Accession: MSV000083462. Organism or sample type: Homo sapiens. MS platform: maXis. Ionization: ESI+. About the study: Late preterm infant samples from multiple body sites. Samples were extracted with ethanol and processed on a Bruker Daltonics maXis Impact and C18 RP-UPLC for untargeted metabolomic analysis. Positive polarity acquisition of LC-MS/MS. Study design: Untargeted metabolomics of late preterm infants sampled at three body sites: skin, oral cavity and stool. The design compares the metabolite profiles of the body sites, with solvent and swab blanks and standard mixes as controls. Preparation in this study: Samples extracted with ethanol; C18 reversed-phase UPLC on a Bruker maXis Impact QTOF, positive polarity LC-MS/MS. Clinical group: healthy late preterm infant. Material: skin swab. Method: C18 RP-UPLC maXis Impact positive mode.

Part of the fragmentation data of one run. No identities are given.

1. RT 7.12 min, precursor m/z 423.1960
strong (>30%): 301.1540 423.1956
medium (5-30%): 353.2104 371.2263 420.2982 421.3016
weak (<5%): 162.9843 180.9967 302.1604 354.2199

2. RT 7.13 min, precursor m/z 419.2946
strong (>30%): 419.2947
medium (5-30%): 163.0831 293.1484 371.2278
weak (<5%): 105.0371 169.0222 215.0343 301.1558 353.2195 417.2728

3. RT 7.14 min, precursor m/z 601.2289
strong (>30%): 601.2279
medium (5-30%): 233.0882 381.1115 479.1867
weak (<5%): 89.0627 133.0920 177.1195 234.0923 382.1122 480.1922

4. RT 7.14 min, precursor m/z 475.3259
strong (>30%): 473.3625 475.3256
medium (5-30%): 89.0636 472.3154 472.8192
weak (<5%): 102.0720 133.0899 289.1734 375.2131 450.3001

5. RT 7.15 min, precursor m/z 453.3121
strong (>30%): 450.3021 453.3120
medium (5-30%): 89.0631 133.0901 450.8025 451.2836
weak (<5%): 207.0637 251.0927 277.1034 451.8062

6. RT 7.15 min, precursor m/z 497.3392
strong (>30%): 497.3374
medium (5-30%): 494.3313 494.8333 495.3213
weak (<5%): 89.0627 121.0699 133.0899 166.0952 207.0613 375.2059

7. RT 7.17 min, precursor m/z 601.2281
strong (>30%): 601.2277
medium (5-30%): 233.0879 381.1099 382.1132 479.1866
weak (<5%): 133.0918 234.0928 261.1200 480.1913 599.3798

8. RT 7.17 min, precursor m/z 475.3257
strong (>30%): 473.3636 475.3253
medium (5-30%): 472.3162 472.8171
weak (<5%): 80.0578 89.0608 133.0923 177.1196 251.0937 375.2144

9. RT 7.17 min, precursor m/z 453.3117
strong (>30%): 450.3008 453.3105
medium (5-30%): 89.0634 133.0918 450.8026 451.3038
weak (<5%): 149.0653 251.0638 251.0911 428.2872

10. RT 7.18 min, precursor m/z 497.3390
strong (>30%): 497.3386
medium (5-30%): 494.3279 494.8306 495.3317
weak (<5%): 85.1036 89.0623 133.0902 144.0820 177.1194 241.2271

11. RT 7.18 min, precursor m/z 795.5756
strong (>30%): 795.5759
weak (<5%): 89.0629 133.0910 177.1188 792.4944 792.9990 793.5560

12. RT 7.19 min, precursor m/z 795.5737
strong (>30%): 795.5737
weak (<5%): 133.0923 792.4946 793.5511
